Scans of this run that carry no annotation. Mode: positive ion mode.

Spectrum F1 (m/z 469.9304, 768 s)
129.9914 100
158.9620 45
197.9753 70
200.9530 68
210.0912 54
215.0909 45
236.9809 48
267.0124 51
332.1911 60
404.7969 52

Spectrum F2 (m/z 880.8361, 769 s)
158.9598 58
226.9545 67
270.9846 49
336.9320 54
362.9255 47
404.9369 39
430.9204 100
469.9346 44
474.9453 37
709.3848 40

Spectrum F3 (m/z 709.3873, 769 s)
158.9666 63
203.1228 50
226.9548 100
236.9227 40
308.9129 44
362.9278 44
379.9345 45
430.9238 54
644.6168 41
709.3849 45

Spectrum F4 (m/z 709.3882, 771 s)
158.9654 36
200.9615 43
218.9256 36
226.9552 100
230.0441 37
265.9695 56
446.8882 61
643.5269 42
644.6255 41
709.3937 66

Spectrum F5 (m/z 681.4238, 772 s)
135.0058 27
151.1467 25
200.9503 27
226.9505 57
270.9826 47
298.9279 26
336.9343 35
477.2278 26
625.4266 26
681.4263 100

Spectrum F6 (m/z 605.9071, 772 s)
129.9893 55
158.9629 32
200.9540 84
226.9531 100
265.9641 82
268.9305 25
296.3288 23
336.9274 32
440.1486 23
603.4136 26

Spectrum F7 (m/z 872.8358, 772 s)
226.9540 100
270.9881 31
362.9308 57
423.2085 34
430.9194 35
490.8316 32
532.9092 30
598.8632 40
666.8639 37
807.2884 30

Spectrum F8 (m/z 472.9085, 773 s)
129.9878 100
135.0076 62
158.9707 32
200.9512 81
202.0408 29
226.9552 39
270.9881 32
294.1505 31
330.9010 27
471.3332 66

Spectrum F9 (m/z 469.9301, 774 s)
129.9900 100
130.9917 56
158.9694 54
172.1136 49
197.9797 94
198.0550 61
200.9552 69
221.9780 50
266.9799 50
268.1127 52

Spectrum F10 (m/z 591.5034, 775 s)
134.9989 29
158.9660 36
200.9547 41
226.9543 69
313.2761 34
319.1259 31
319.3251 34
368.9153 34
401.2729 36
591.5033 100

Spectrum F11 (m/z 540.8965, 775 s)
132.9855 29
135.0033 39
158.9649 14
200.9535 100
221.9751 17
271.0116 15
298.9073 16
311.0363 15
538.4136 15
538.6015 24

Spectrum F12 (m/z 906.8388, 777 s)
158.9643 25
226.9556 49
294.9395 21
362.9324 100
430.9183 95
498.9068 79
566.8969 55
634.8868 31
772.5180 21
904.5722 18

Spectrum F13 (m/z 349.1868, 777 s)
120.9924 30
137.0555 15
137.0997 23
230.0608 28
305.2510 28
309.2138 25
318.1383 27
333.7527 3
349.1860 100

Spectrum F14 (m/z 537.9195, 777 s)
129.9886 35
158.9661 31
179.0702 26
197.9781 39
200.9543 100
265.9605 53
282.3118 23
283.3242 25
294.9464 25
459.8506 24

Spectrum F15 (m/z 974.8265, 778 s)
158.9675 27
226.9538 100
362.9295 61
430.9222 88
431.9194 26
498.9017 88
499.9108 32
566.8904 56
702.8752 28
836.3674 27

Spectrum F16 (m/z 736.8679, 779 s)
158.9659 38
226.9563 100
294.9359 36
362.9288 57
381.3111 43
430.9258 75
466.2229 30
566.9055 29
692.2530 30
702.8565 38

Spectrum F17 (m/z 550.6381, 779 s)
158.9617 25
162.9443 26
200.9563 26
218.9226 26
226.9565 54
230.9275 26
298.9156 46
327.0027 29
481.2693 28
550.6327 100

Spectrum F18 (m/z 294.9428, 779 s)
90.9765 37
135.0914 41
141.1537 5
158.9650 100
221.0953 26
229.0249 28
263.1500 55
281.1193 30

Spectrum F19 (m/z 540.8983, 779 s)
132.9901 19
135.0042 26
158.9634 23
172.1344 21
180.1237 17
200.9553 100
201.9559 20
226.9532 28
271.1159 18
538.6029 28

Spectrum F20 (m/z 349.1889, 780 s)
96.0570 36
144.0030 25
212.0515 21
214.0851 36
217.0538 31
228.0411 24
255.0613 28
315.1671 9
346.1845 11
349.1874 100

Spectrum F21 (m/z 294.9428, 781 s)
90.9770 70
158.8745 9
158.9661 100
159.0728 17
159.8015 27
169.0697 44
251.1542 50
252.1392 48

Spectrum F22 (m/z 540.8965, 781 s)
129.9898 39
158.9620 16
200.9559 100
226.9507 28
229.9716 18
254.2578 17
265.9716 27
268.9428 17
282.3152 19
538.6075 34

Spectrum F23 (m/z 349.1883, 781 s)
263.1210 27
336.1931 25
346.9255 21
349.1872 100

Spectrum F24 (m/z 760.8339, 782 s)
184.0746 100
216.9215 30
226.9529 100
242.9438 27
294.9464 28
352.9059 26
354.9009 53
362.9301 44
420.8898 34
477.3800 25

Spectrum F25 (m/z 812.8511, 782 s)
150.1294 100
158.9656 19
226.9559 29
270.9833 17
404.9229 20
472.9088 25
474.9397 18
537.9255 14
540.8998 23
810.6039 23

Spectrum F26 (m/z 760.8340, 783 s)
158.9664 63
216.9264 34
226.9533 100
338.9465 31
352.8996 46
361.2757 30
362.9293 37
420.8914 93
422.8900 36
430.9116 40

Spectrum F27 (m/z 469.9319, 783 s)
123.0435 46
129.9917 94
134.0180 48
146.1556 52
158.9709 100
197.9765 92
200.9519 93
259.1235 45
291.1816 46
359.2925 58

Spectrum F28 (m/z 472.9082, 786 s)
135.0048 20
140.9670 27
158.9632 22
159.9752 21
184.9014 23
197.9821 20
200.9546 100
201.9604 30
273.1909 19
301.1514 27

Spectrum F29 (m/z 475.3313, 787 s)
132.9947 4
135.0026 7
158.9647 6
162.9440 4
174.9581 4
200.9552 17
226.9561 8
230.9277 5
413.2897 4
475.3313 100

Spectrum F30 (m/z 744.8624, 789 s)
158.9658 37
184.0750 15
200.9522 62
226.9555 100
336.9310 89
337.9373 14
362.9278 29
404.9212 35
446.9085 14
472.9084 39

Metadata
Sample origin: Homo sapiens
MS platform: maXis
Sample: method: Bruker maXis qTOF, positive mode, LC-MS/MS; material: sputum; clinical group: cystic fibrosis; extract: ethyl acetate then methanol
Title: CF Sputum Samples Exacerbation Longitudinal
